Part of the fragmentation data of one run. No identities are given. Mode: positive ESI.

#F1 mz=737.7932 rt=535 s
1. 737.7970:100
2. 735.9689:20
3. 699.4628:14
4. 735.4707:13
5. 144.0707:9
6. 699.9603:4
7. 535.3383:4
8. 700.4596:4
9. 99.0780:4
10. 449.2516:3

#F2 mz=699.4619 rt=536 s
1. 699.4617:100
2. 563.3643:1
3. 389.2460:1
4. 390.2436:1
5. 186.1205:1
6. 447.2834:1
7. 505.3249:1
8. 313.1956:1
9. 679.4382:1
10. 448.2878:1

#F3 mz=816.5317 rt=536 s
1. 816.5304:100
2. 117.0873:4
3. 565.3547:3
4. 812.9977:2
5. 186.1167:2
6. 681.4280:2
7. 563.3568:2
8. 447.2792:2
9. 175.1292:2
10. 433.2605:2

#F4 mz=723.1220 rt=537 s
1. 723.1223:100
2. 721.4727:38
3. 720.9677:8
4. 133.0847:4
5. 720.4751:4
6. 166.0866:4
7. 663.4319:4
8. 720.4895:4
9. 668.4161:4
10. 433.7489:4

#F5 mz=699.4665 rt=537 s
1. 699.4675:100
2. 175.1292:2
3. 505.3242:2
4. 447.2857:2
5. 389.2427:1
6. 563.3694:1
7. 133.0859:1
8. 621.4070:1
9. 117.0909:1
10. 623.4164:1

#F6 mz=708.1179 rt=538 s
1. 708.1165:100
2. 706.4524:25
3. 670.4355:16
4. 177.1075:10
5. 175.1311:8
6. 117.0897:8
7. 670.9465:7
8. 648.7532:6
9. 704.5464:6
10. 115.0761:5

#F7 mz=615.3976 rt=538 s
1. 329.2372:100
2. 615.3920:65
3. 330.2390:23
4. 117.0900:6
5. 175.1295:6
6. 389.2458:5
7. 133.0816:5
8. 393.1996:5
9. 349.1796:5
10. 79.0626:4

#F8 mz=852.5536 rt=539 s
1. 852.5530:100
2. 117.0898:3
3. 175.1301:2
4. 521.2897:2
5. 99.0757:2
6. 637.3603:2
7. 233.1716:2
8. 103.0395:2
9. 463.2445:2
10. 197.1162:2

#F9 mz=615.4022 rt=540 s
1. 615.3978:100
2. 329.2387:26
3. 330.2415:10
4. 175.1316:7
5. 99.0811:6
6. 331.2068:5
7. 393.2126:5
8. 476.2867:5
9. 563.8558:5
10. 349.1754:4

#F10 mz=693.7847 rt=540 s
1. 693.7823:100
2. 634.0966:6
3. 133.0837:4
4. 99.0808:4
5. 679.4453:4
6. 157.1214:4
7. 144.0758:4
8. 691.4630:3
9. 440.2714:3
10. 692.0884:3

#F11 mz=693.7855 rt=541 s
1. 693.7841:100
2. 144.0774:6
3. 117.0886:6
4. 405.2457:5
5. 133.0844:4
6. 177.1135:4
7. 634.4249:4
8. 639.4244:4
9. 157.1206:4
10. 691.4308:3

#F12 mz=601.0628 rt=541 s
1. 601.0594:100
2. 389.2476:9
3. 157.1224:6
4. 349.1772:6
5. 151.0659:5
6. 390.2550:5
7. 563.3707:5
8. 363.1998:5
9. 541.3380:4
10. 505.3310:4

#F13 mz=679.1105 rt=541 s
1. 679.1080:100
2. 676.4135:5
3. 651.4178:4
4. 676.1703:3
5. 147.0973:3
6. 115.0737:3
7. 353.2068:3
8. 676.4574:3
9. 99.0796:3
10. 389.2371:3

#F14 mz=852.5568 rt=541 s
1. 852.5564:100
2. 117.0904:7
3. 186.1251:6
4. 347.1630:4
5. 447.2867:4
6. 389.2538:3
7. 371.2467:3
8. 464.2487:3
9. 632.0555:3
10. 463.2827:3

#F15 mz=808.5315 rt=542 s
1. 808.5333:100
2. 175.1323:3
3. 186.1201:2
4. 491.2816:2
5. 103.0386:2
6. 786.1706:2
7. 87.0449:2
8. 117.0906:2
9. 179.0970:2
10. 780.0345:2

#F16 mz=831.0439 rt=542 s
1. 831.0441:100
2. 829.5330:3
3. 563.3683:3
4. 535.3203:3
5. 786.8429:2
6. 175.1295:2
7. 801.5424:2
8. 361.1821:2
9. 389.2499:2
10. 117.0930:2

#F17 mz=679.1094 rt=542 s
1. 679.1078:100
2. 175.1312:4
3. 677.4464:4
4. 133.0842:4
5. 447.2928:4
6. 676.7630:3
7. 583.3165:3
8. 624.4257:3
9. 432.2608:3
10. 563.3864:3

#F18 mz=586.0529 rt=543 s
1. 586.0499:100
2. 301.1537:22
3. 299.1380:13
4. 447.2887:6
5. 563.3682:6
6. 313.1947:6
7. 513.3105:5
8. 345.2045:5
9. 421.2365:5
10. 491.2851:5

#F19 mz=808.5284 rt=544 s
1. 808.5284:100
2. 117.0915:3
3. 175.1329:3
4. 108.0841:2
5. 389.2436:2
6. 233.1712:2
7. 375.1950:2
8. 505.3302:2
9. 549.3257:2
10. 433.2385:2

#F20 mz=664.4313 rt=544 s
1. 664.4317:100
2. 133.0840:5
3. 662.4206:4
4. 117.0907:3
5. 151.0857:3
6. 157.1208:3
7. 175.1377:3
8. 349.1813:3
9. 469.2617:2
10. 99.0795:2

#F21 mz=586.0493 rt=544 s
1. 586.0461:100
2. 299.1343:14
3. 301.1518:12
4. 363.1964:7
5. 133.0821:7
6. 447.2881:6
7. 461.7891:6
8. 584.3785:5
9. 175.1365:5
10. 87.0437:5

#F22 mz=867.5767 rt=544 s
1. 867.5765:100
2. 505.3309:3
3. 865.2127:3
4. 117.0909:3
5. 864.8787:3
6. 864.2188:3
7. 725.4640:3
8. 841.5411:3
9. 244.1553:2
10. 864.5524:2

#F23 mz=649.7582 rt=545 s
1. 649.7565:100
2. 647.0692:7
3. 133.0825:6
4. 389.2469:5
5. 117.0901:4
6. 333.1858:4
7. 177.1091:4
8. 424.2541:4
9. 447.2759:4
10. 144.0752:4

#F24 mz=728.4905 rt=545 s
1. 728.4908:100
2. 117.0909:2
3. 389.2487:2
4. 447.2843:1
5. 505.3259:1
6. 621.4105:1
7. 679.4582:1
8. 563.3720:1
9. 186.1225:1
10. 725.1131:1

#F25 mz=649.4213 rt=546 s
1. 649.4198:100
2. 647.7296:5
3. 505.3274:4
4. 117.0887:4
5. 115.0731:3
6. 393.2055:3
7. 144.0754:3
8. 313.1937:3
9. 389.2436:3
10. 449.2667:3

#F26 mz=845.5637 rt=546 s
1. 845.5621:100
2. 623.3884:3
3. 842.2587:2
4. 313.1938:2
5. 115.0735:2
6. 449.2771:2
7. 389.2477:2
8. 157.1055:2
9. 681.4458:2
10. 108.0832:2

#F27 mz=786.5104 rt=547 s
1. 786.5109:100
2. 447.2799:3
3. 758.0142:3
4. 742.8168:3
5. 621.4048:3
6. 505.3174:2
7. 389.2428:2
8. 742.4827:2
9. 157.1201:2
10. 447.2549:2

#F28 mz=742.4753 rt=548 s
1. 742.4760:100
2. 117.0885:4
3. 607.3894:4
4. 688.4232:3
5. 331.1814:3
6. 115.0726:3
7. 101.0968:3
8. 158.0883:3
9. 133.0826:3
10. 687.7912:3

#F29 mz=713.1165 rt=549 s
1. 713.1173:100
2. 117.0872:6
3. 115.0721:3
4. 389.2346:3
5. 711.4137:3
6. 175.1297:3
7. 447.2755:3
8. 377.2119:3
9. 711.1053:2
10. 710.7549:2

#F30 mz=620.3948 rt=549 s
1. 620.3938:100
2. 539.9903:14
3. 477.9759:7
4. 558.0004:6
5. 117.0885:5
6. 393.9610:5
7. 581.3295:4
8. 617.7052:4
9. 475.9831:4
10. 389.2450:4

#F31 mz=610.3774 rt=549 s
1. 610.3776:100
2. 447.2804:12
3. 389.2412:8
4. 233.1699:7
5. 371.2256:7
6. 375.2194:7
7. 505.3176:6
8. 595.3487:6
9. 391.1854:6
10. 117.0903:6

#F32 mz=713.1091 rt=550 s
1. 713.1095:100
2. 389.2261:3
3. 653.4139:3
4. 313.1933:3
5. 349.1662:3
6. 89.0566:2
7. 175.1253:2
8. 115.0723:2
9. 551.3208:2
10. 133.0801:2

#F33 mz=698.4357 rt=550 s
1. 698.4349:100
2. 177.1054:2
3. 425.2426:2
4. 696.0766:2
5. 477.2795:2
6. 432.2556:2
7. 520.2930:2
8. 117.0870:2
9. 649.7408:2
10. 632.4009:2

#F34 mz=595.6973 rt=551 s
1. 595.6960:100
2. 461.2632:12
3. 349.1705:11
4. 388.7285:10
5. 576.6847:9
6. 313.1907:9
7. 563.3573:9
8. 432.2613:8
9. 447.2793:8
10. 448.2764:8

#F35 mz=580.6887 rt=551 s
1. 580.6877:100
2. 117.0883:10
3. 371.2283:6
4. 313.1851:6
5. 419.2112:5
6. 447.2784:5
7. 386.2275:5
8. 103.0361:5
9. 303.1299:5
10. 386.2027:5

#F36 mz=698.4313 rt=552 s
1. 698.4313:100
2. 361.1991:3
3. 133.0811:2
4. 506.3202:2
5. 405.2306:2
6. 695.4246:2
7. 233.1631:2
8. 695.7457:2
9. 433.2570:2
10. 579.3428:2

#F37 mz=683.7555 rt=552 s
1. 683.7552:100
2. 680.7318:5
3. 681.4050:4
4. 133.0805:3
5. 681.0657:3
6. 461.2660:3
7. 623.3831:2
8. 421.2241:2
9. 166.0809:2
10. 469.2517:2

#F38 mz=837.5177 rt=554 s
1. 837.5183:100
2. 809.0117:3
3. 791.1430:3
4. 549.3052:3
5. 790.8184:2
6. 505.3137:2
7. 233.1622:2
8. 791.8140:2
9. 791.4867:2
10. 809.5360:2

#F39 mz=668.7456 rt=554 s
1. 668.7440:100
2. 117.0858:4
3. 666.3877:3
4. 639.3574:3
5. 666.7246:3
6. 463.2656:3
7. 115.0701:3
8. 665.0671:2
9. 651.4010:2
10. 447.2643:2

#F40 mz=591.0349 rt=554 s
1. 591.0339:100
2. 588.3450:8
3. 389.2311:5
4. 505.3158:4
5. 587.8535:4
6. 377.1938:3
7. 410.2395:3
8. 588.1140:3
9. 493.2753:3
10. 549.3298:3

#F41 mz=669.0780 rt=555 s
1. 669.0764:100
2. 666.3898:5
3. 447.2676:4
4. 666.0507:4
5. 667.0582:3
6. 405.2265:3
7. 519.3016:3
8. 233.1598:2
9. 255.1481:2
10. 667.3802:2

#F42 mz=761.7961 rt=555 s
1. 761.7974:100
2. 757.9827:76
3. 758.4868:60
4. 758.9876:26
5. 759.4894:14
6. 759.9910:4
7. 151.0803:4
8. 757.4833:3
9. 758.0785:3
10. 133.0814:3

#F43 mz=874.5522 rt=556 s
1. 874.5510:100
2. 117.0859:3
3. 175.1250:2
4. 157.1124:2
5. 855.5255:2
6. 108.0790:2
7. 565.3359:2
8. 389.2358:1
9. 99.0756:1
10. 391.2133:1

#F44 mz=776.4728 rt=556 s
1. 776.4721:100
2. 117.0832:8
3. 175.1222:5
4. 505.3014:5
5. 188.0930:5
6. 389.2307:4
7. 115.0706:4
8. 665.4119:4
9. 447.2695:3
10. 723.4585:3

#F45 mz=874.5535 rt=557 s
1. 874.5528:100
2. 117.0867:4
3. 739.4534:3
4. 449.2506:2
5. 186.1158:2
6. 391.2163:2
7. 99.0767:2
8. 173.1035:2
9. 175.1248:2
10. 505.3105:2

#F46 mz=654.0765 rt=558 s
1. 654.0753:100
2. 651.3939:3
3. 389.2343:3
4. 133.0798:2
5. 157.1179:2
6. 117.0865:2
7. 447.2756:2
8. 505.3119:2
9. 175.1229:2
10. 177.1053:2

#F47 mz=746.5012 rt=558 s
1. 389.2367:100
2. 447.2766:92
3. 505.3170:80
4. 563.3558:68
5. 117.0878:53
6. 621.3952:52
7. 175.1267:49
8. 679.4396:43
9. 737.4754:41
10. 331.1969:40

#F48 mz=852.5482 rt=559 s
1. 852.5503:100
2. 117.0859:2
3. 389.2394:2
4. 521.3148:2
5. 233.1663:2
6. 637.3950:2
7. 463.2710:1
8. 579.3564:1
9. 405.2299:1
10. 133.0811:1

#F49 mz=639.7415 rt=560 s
1. 639.7400:100
2. 637.0540:3
3. 175.1280:3
4. 177.1072:3
5. 447.2797:3
6. 117.0884:2
7. 233.1651:2
8. 448.2795:2
9. 271.1429:2
10. 133.0821:2

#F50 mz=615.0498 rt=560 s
1. 615.0488:100
2. 447.2827:7
3. 233.1621:7
4. 389.2370:7
5. 175.1248:7
6. 133.0885:6
7. 595.3589:6
8. 590.6986:6
9. 313.1887:6
10. 117.0872:6

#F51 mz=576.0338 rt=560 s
1. 576.0334:100
2. 447.2865:8
3. 389.2378:7
4. 460.2756:7
5. 504.3102:6
6. 505.3202:5
7. 388.2281:5
8. 184.8846:5
9. 108.0821:5
10. 483.2890:4

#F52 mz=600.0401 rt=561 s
1. 600.0392:100
2. 576.0267:6
3. 563.3616:5
4. 447.2825:5
5. 429.2659:5
6. 233.1669:5
7. 505.3228:4
8. 361.1707:4
9. 424.2431:4
10. 598.3579:4

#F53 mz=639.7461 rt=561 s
1. 639.7456:100
2. 637.4130:3
3. 389.2432:3
4. 117.0888:3
5. 447.2806:2
6. 461.7795:2
7. 313.1932:2
8. 512.3152:2
9. 115.0728:2
10. 523.2997:2

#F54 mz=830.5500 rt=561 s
1. 830.5499:100
2. 419.2517:2
3. 621.4045:2
4. 117.0897:2
5. 535.3412:2
6. 505.3281:1
7. 233.1744:1
8. 477.2968:1
9. 810.5139:1
10. 157.1003:1

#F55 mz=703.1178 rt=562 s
1. 703.1172:100
2. 700.4263:3
3. 700.0945:3
4. 117.0895:3
5. 654.4193:2
6. 700.7561:2
7. 667.4118:2
8. 637.4072:2
9. 133.0862:2
10. 490.2919:2

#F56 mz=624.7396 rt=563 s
1. 624.7390:100
2. 622.0225:30
3. 623.0230:8
4. 539.9996:6
5. 389.2425:4
6. 621.4097:3
7. 435.2442:3
8. 117.0881:2
9. 477.9799:2
10. 319.1672:2

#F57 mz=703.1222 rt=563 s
1. 703.1212:100
2. 700.4230:2
3. 410.2492:2
4. 654.4147:1
5. 133.0825:1
6. 701.4199:1
7. 418.2459:1
8. 446.2730:1
9. 433.2690:1
10. 700.0974:1

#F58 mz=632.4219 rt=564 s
1. 610.0624:100
2. 629.7296:76
3. 447.2865:71
4. 505.3320:68
5. 389.2450:65
6. 610.4012:64
7. 157.1164:63
8. 117.0900:63
9. 396.2387:60
10. 454.2794:56

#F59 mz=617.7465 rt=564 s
1. 447.2864:100
2. 615.0621:70
3. 117.0879:64
4. 186.1195:53
5. 490.3046:49
6. 403.2458:46
7. 261.1255:45
8. 438.2808:43
9. 133.0836:43
10. 505.3306:41

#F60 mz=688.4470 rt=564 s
1. 688.4471:100
2. 686.0882:3
3. 483.3033:2
4. 685.7598:2
5. 685.4197:2
6. 391.2243:2
7. 117.0891:2
8. 639.7466:2
9. 108.0855:2
10. 419.2616:1

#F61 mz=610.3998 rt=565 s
1. 610.3990:100
2. 389.2448:4
3. 447.2895:3
4. 505.3237:3
5. 117.0893:3
6. 439.2737:3
7. 377.2116:3
8. 175.1301:2
9. 563.3735:2
10. 99.0782:2

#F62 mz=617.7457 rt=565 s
1. 377.2099:100
2. 389.2460:98
3. 447.2850:90
4. 432.2655:56
5. 563.3688:55
6. 403.2451:52
7. 615.3868:50
8. 374.2227:47
9. 615.0597:47
10. 371.2347:45

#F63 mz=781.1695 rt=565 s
1. 781.1685:100
2. 117.0893:6
3. 563.3700:5
4. 679.4465:5
5. 447.2849:5
6. 779.5190:4
7. 727.4597:4
8. 389.2478:4
9. 505.3245:3
10. 175.1302:3

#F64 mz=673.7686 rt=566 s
1. 673.7663:100
2. 671.9185:4
3. 672.1652:3
4. 670.7435:2
5. 671.7485:2
6. 419.2562:2
7. 361.2115:2
8. 133.0880:2
9. 671.4197:1
10. 333.1814:1

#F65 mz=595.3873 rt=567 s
1. 595.3852:100
2. 447.2809:6
3. 389.2441:5
4. 391.2224:5
5. 117.0888:5
6. 233.1708:3
7. 333.1834:3
8. 505.3260:3
9. 175.1293:3
10. 434.2749:2

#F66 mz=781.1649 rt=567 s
1. 781.1652:100
2. 621.4014:9
3. 563.3641:8
4. 447.2846:8
5. 117.0890:7
6. 505.3213:7
7. 389.2418:7
8. 157.1211:5
9. 737.4926:5
10. 679.4481:4

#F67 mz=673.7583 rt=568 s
1. 673.7579:100
2. 672.1624:4
3. 671.9067:2
4. 407.2098:2
5. 447.2790:2
6. 389.2342:1
7. 233.1633:1
8. 425.2448:1
9. 523.2847:1
10. 651.4070:1

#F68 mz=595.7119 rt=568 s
1. 595.7101:100
2. 447.2780:4
3. 389.2370:4
4. 313.1879:2
5. 117.0872:2
6. 115.0730:2
7. 521.3171:2
8. 563.3563:2
9. 108.0820:2
10. 504.3055:2

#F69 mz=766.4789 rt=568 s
1. 766.4790:100
2. 117.0875:4
3. 133.0796:3
4. 115.0696:3
5. 108.0817:3
6. 233.1656:2
7. 175.1259:2
8. 764.4625:2
9. 763.7859:2
10. 719.7692:2

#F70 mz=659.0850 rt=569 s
1. 659.0822:100
2. 133.0799:3
3. 656.3926:3
4. 233.1693:3
5. 639.3958:2
6. 115.0724:2
7. 419.2432:2
8. 177.1070:2
9. 389.2336:2
10. 651.4050:2

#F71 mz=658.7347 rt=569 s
1. 658.7338:100
2. 389.2350:3
3. 656.0449:3
4. 233.1607:2
5. 639.3618:2
6. 361.1995:2
7. 175.1255:2
8. 656.7179:2
9. 535.3113:2
10. 417.2327:2

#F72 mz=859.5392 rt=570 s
1. 859.5394:100
2. 447.2691:2
3. 709.4329:1
4. 389.2318:1
5. 505.3051:1
6. 175.1229:1
7. 477.2694:1
8. 361.1985:1
9. 787.0123:1
10. 767.4702:1

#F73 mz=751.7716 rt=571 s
1. 751.7722:100
2. 144.0643:2
3. 133.0748:2
4. 117.0821:2
5. 115.0667:2
6. 703.4152:2
7. 705.4001:2
8. 607.3502:2
9. 705.0700:1
10. 103.0304:1

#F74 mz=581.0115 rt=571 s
1. 581.0106:100
2. 117.0814:6
3. 447.2581:6
4. 579.3118:5
5. 563.3303:3
6. 505.3004:3
7. 389.2205:3
8. 390.2196:3
9. 477.2676:2
10. 536.3177:2

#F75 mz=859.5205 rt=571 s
1. 859.5214:100
2. 825.5016:2
3. 505.2986:2
4. 157.1126:2
5. 175.1183:2
6. 117.0808:2
7. 709.4106:2
8. 172.0938:2
9. 815.4757:2
10. 477.2612:1

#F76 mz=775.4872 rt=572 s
1. 505.2957:100
2. 447.2596:93
3. 621.3687:68
4. 722.7526:64
5. 389.2199:57
6. 751.7689:57
7. 563.3320:55
8. 722.0884:47
9. 752.1051:46
10. 722.4185:46

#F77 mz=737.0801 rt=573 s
1. 737.0806:100
2. 177.0927:2
3. 133.0718:1
4. 683.0471:1
5. 690.0314:1
6. 571.8022:1
7. 333.1551:1
8. 593.3245:1
9. 144.0633:1
10. 564.3221:1

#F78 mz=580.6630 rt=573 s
1. 580.6630:100
2. 184.8718:3
3. 117.0790:2
4. 424.2188:2
5. 505.2884:2
6. 389.2134:2
7. 447.2412:2
8. 175.1122:2
9. 357.1881:2
10. 419.2155:2

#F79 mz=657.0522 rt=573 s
1. 654.0309:100
2. 654.3632:68
3. 653.6960:66
4. 447.2502:48
5. 389.2119:40
6. 653.3514:31
7. 505.2852:30
8. 563.3200:28
9. 454.2357:25
10. 331.1757:25

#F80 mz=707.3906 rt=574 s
1. 707.3900:100
2. 659.0296:2
3. 704.7075:2
4. 405.2003:2
5. 363.1588:2
6. 424.2273:1
7. 658.6956:1
8. 389.2064:1
9. 347.1625:1
10. 133.0723:1

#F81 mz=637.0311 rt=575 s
1. 447.2431:100
2. 519.2730:77
3. 117.0788:73
4. 505.2775:68
5. 634.3473:68
6. 374.1867:63
7. 389.2078:61
8. 377.1737:61
9. 432.2207:54
10. 175.1145:52

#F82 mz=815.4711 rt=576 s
1. 815.4725:100
2. 117.0782:2
3. 621.3496:2
4. 505.2808:2
5. 389.2082:2
6. 447.2429:1
7. 563.3154:1
8. 737.4213:1
9. 795.4544:1
10. 313.1642:1

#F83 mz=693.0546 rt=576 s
1. 693.0538:100
2. 690.3802:2
3. 117.0784:2
4. 690.0229:2
5. 690.8871:2
6. 644.3668:2
7. 391.1879:1
8. 691.3864:1
9. 115.0630:1
10. 133.0716:1

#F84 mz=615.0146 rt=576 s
1. 615.0125:100
2. 117.0782:4
3. 447.2412:3
4. 389.2086:3
5. 505.2802:3
6. 417.2217:2
7. 108.0731:2
8. 563.3168:2
9. 133.0715:2
10. 175.1128:2

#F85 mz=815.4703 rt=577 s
1. 815.4701:100
2. 447.2424:2
3. 186.1016:2
4. 389.2092:2
5. 505.2774:2
6. 563.3149:2
7. 621.3506:2
8. 771.0948:2
9. 737.4136:1
10. 679.3886:1

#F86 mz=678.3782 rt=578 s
1. 678.3774:100
2. 675.6081:4
3. 675.8640:4
4. 675.3593:4
5. 629.6782:2
6. 676.1155:2
7. 117.0784:2
8. 133.0739:2
9. 432.2207:2
10. 463.2346:2

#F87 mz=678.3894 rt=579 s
1. 678.3889:100
2. 675.3704:3
3. 676.1238:2
4. 675.8771:2
5. 675.6226:2
6. 419.2224:2
7. 651.3699:2
8. 117.0796:2
9. 468.2534:2
10. 675.6658:2

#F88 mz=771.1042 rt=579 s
1. 771.1041:100
2. 417.2197:2
3. 722.7386:2
4. 722.0745:2
5. 722.4047:2
6. 424.7314:2
7. 363.1686:2
8. 463.2432:2
9. 723.0811:2
10. 133.0743:2

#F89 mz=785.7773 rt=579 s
1. 785.7794:100
2. 741.7648:4
3. 133.0738:3
4. 741.4000:2
5. 549.2974:2
6. 770.4083:2
7. 732.4006:2
8. 739.0713:2
9. 678.3909:2
10. 513.7642:2

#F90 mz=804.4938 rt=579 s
1. 447.2498:100
2. 389.2146:85
3. 621.3604:74
4. 505.2867:73
5. 117.0796:70
6. 563.3266:63
7. 679.3969:61
8. 801.1205:58
9. 737.4303:54
10. 186.1053:35

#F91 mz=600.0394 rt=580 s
1. 600.0387:100
2. 389.2307:4
3. 505.3086:3
4. 447.2714:2
5. 117.0848:2
6. 366.2154:2
7. 563.3492:1
8. 371.2203:1
9. 535.3224:1
10. 424.2546:1

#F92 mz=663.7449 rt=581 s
1. 663.7435:100
2. 661.0559:2
3. 563.3455:2
4. 117.0852:2
5. 405.2272:1
6. 505.3080:1
7. 593.3582:1
8. 388.2206:1
9. 108.0813:1
10. 660.7297:1

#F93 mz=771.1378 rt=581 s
1. 771.1380:100
2. 727.4437:3
3. 175.1236:2
4. 477.2791:2
5. 722.4404:2
6. 727.1094:2
7. 768.4810:2
8. 751.4716:2
9. 389.2222:2
10. 722.7843:2

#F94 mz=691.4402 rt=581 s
1. 687.7487:100
2. 688.0839:77
3. 688.4160:76
4. 389.2310:54
5. 505.3053:53
6. 447.2670:52
7. 563.3438:51
8. 621.3801:44
9. 689.0838:43
10. 688.7517:42

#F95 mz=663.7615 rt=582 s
1. 663.7612:100
2. 447.2829:2
3. 389.2429:2
4. 117.0890:2
5. 419.2538:2
6. 535.3306:2
7. 375.2252:2
8. 653.3948:1
9. 99.0779:1
10. 563.3593:1

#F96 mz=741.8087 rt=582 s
1. 741.8093:100
2. 693.4431:2
3. 432.2581:2
4. 117.0883:2
5. 477.2890:2
6. 739.4604:2
7. 493.2820:2
8. 593.3752:1
9. 349.1717:1
10. 681.4197:1

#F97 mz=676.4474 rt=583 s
1. 673.4256:100
2. 673.0912:92
3. 447.2845:67
4. 673.7603:64
5. 505.3258:48
6. 672.7562:44
7. 621.4034:37
8. 563.3627:35
9. 425.2547:35
10. 438.2743:34

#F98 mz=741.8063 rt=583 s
1. 741.8064:100
2. 133.0825:2
3. 461.2764:2
4. 144.0715:2
5. 418.2477:1
6. 475.2928:1
7. 117.0872:1
8. 405.2314:1
9. 363.1865:1
10. 391.2188:1

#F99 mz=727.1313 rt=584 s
1. 727.1317:100
2. 725.4522:2
3. 133.0810:2
4. 678.7639:2
5. 678.4346:2
6. 117.0897:2
7. 410.2476:1
8. 678.0981:1
9. 446.7761:1
10. 667.4067:1

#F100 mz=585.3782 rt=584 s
1. 585.3768:100
2. 447.2837:6
3. 583.8649:4
4. 389.2398:3
5. 505.3248:2
6. 477.2915:2
7. 175.1315:2
8. 255.1445:2
9. 371.2340:2
10. 549.3388:2

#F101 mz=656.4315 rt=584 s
1. 447.2800:100
2. 389.2397:97
3. 377.2040:86
4. 403.2351:72
5. 133.0813:71
6. 435.2458:66
7. 432.2588:62
8. 461.2770:62
9. 117.0893:61
10. 380.2353:57

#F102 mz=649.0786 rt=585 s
1. 649.0789:100
2. 117.0873:2
3. 505.3155:2
4. 447.2768:2
5. 389.2346:2
6. 371.2243:1
7. 391.2175:1
8. 381.2202:1
9. 563.3564:1
10. 507.2952:1

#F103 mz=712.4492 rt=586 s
1. 712.4486:100
2. 663.7559:2
3. 664.0815:2
4. 405.2280:2
5. 319.1608:2
6. 377.1986:2
7. 663.4151:2
8. 419.2507:1
9. 710.4489:1
10. 709.7634:1

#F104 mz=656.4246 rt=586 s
1. 447.2758:100
2. 403.2343:91
3. 374.2135:88
4. 634.4011:81
5. 490.2917:70
6. 505.3144:67
7. 377.2049:65
8. 634.0710:65
9. 432.2507:62
10. 654.3998:59

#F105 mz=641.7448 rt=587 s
1. 447.2733:100
2. 410.2351:77
3. 389.2351:70
4. 438.2678:67
5. 439.2577:65
6. 381.2210:64
7. 380.2285:61
8. 505.3120:58
9. 468.2787:54
10. 333.1724:54

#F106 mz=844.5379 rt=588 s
1. 844.5390:100
2. 790.1472:3
3. 790.8160:3
4. 447.2696:2
5. 389.2320:2
6. 790.4792:2
7. 679.4254:2
8. 505.3069:2
9. 233.1640:2
10. 563.3458:2

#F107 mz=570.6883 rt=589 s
1. 570.6881:100
2. 447.2710:4
3. 389.2324:3
4. 563.3493:2
5. 448.2692:2
6. 505.3101:2
7. 503.2953:2
8. 233.1639:2
9. 467.2768:2
10. 331.1851:1

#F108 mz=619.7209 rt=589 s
1. 619.7182:100
2. 539.9791:3
3. 447.2697:3
4. 117.0848:2
5. 389.2305:2
6. 477.9637:2
7. 424.2490:2
8. 557.9890:2
9. 505.3109:2
10. 108.0798:2

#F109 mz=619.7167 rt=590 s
1. 619.7164:100
2. 539.9760:3
3. 447.2670:2
4. 563.3447:2
5. 389.2297:2
6. 477.9643:2
7. 505.3066:2
8. 117.0849:2
9. 453.2722:2
10. 405.2183:1

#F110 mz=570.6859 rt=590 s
1. 570.6862:100
2. 389.2243:4
3. 117.0867:3
4. 331.1890:2
5. 563.3435:2
6. 380.2196:2
7. 380.7257:2
8. 505.3043:2
9. 409.2446:2
10. 447.2661:2

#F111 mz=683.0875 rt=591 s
1. 683.0864:100
2. 117.0840:2
3. 621.3860:2
4. 417.2372:2
5. 533.3137:1
6. 433.2475:1
7. 108.0781:1
8. 347.1850:1
9. 593.3547:1
10. 637.3718:1

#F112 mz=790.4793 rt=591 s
1. 790.4817:100
2. 746.4547:3
3. 736.1099:3
4. 742.1169:3
5. 117.0859:3
6. 578.3243:3
7. 775.7953:3
8. 712.1097:3
9. 352.1915:3
10. 697.4230:3

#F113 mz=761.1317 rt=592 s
1. 761.1332:100
2. 712.4369:5
3. 712.7694:4
4. 713.4346:2
5. 712.0997:2
6. 418.2321:2
7. 741.4336:2
8. 757.4632:2
9. 713.1042:2
10. 425.2344:2

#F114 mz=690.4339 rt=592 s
1. 396.2171:100
2. 454.2595:89
3. 367.2004:87
4. 305.1407:78
5. 483.2787:77
6. 668.4081:76
7. 505.3067:75
8. 421.2167:71
9. 668.0735:70
10. 687.4083:70

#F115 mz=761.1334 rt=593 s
1. 761.1343:100
2. 712.1002:3
3. 712.4401:3
4. 712.7670:2
5. 391.2114:2
6. 713.1061:2
7. 403.2270:2
8. 425.2370:2
9. 151.0746:2
10. 439.2545:2

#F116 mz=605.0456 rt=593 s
1. 605.0441:100
2. 505.3035:3
3. 389.2314:3
4. 447.2730:3
5. 117.0842:2
6. 433.2573:2
7. 563.3475:2
8. 603.3820:2
9. 313.1812:2
10. 371.2215:2

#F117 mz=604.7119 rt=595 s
1. 604.7126:100
2. 491.2939:3
3. 447.2717:2
4. 431.2607:2
5. 505.3089:2
6. 433.2570:2
7. 549.3326:2
8. 233.1655:1
9. 389.2325:1
10. 402.2347:1

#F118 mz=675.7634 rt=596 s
1. 447.2708:100
2. 653.4060:86
3. 490.2904:84
4. 432.2462:76
5. 117.0854:74
6. 380.2268:73
7. 403.2268:68
8. 461.2699:67
9. 438.2628:60
10. 653.7371:56

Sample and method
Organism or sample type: Mus musculus
MS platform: maXis
Run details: time: day of treatment: d4; method: C18 reverse phase, positive ESI LC-MS/MS; treatment: 2FL in drinking water; material: feces; treatment stage: Treatment
Keywords: Metabolomics
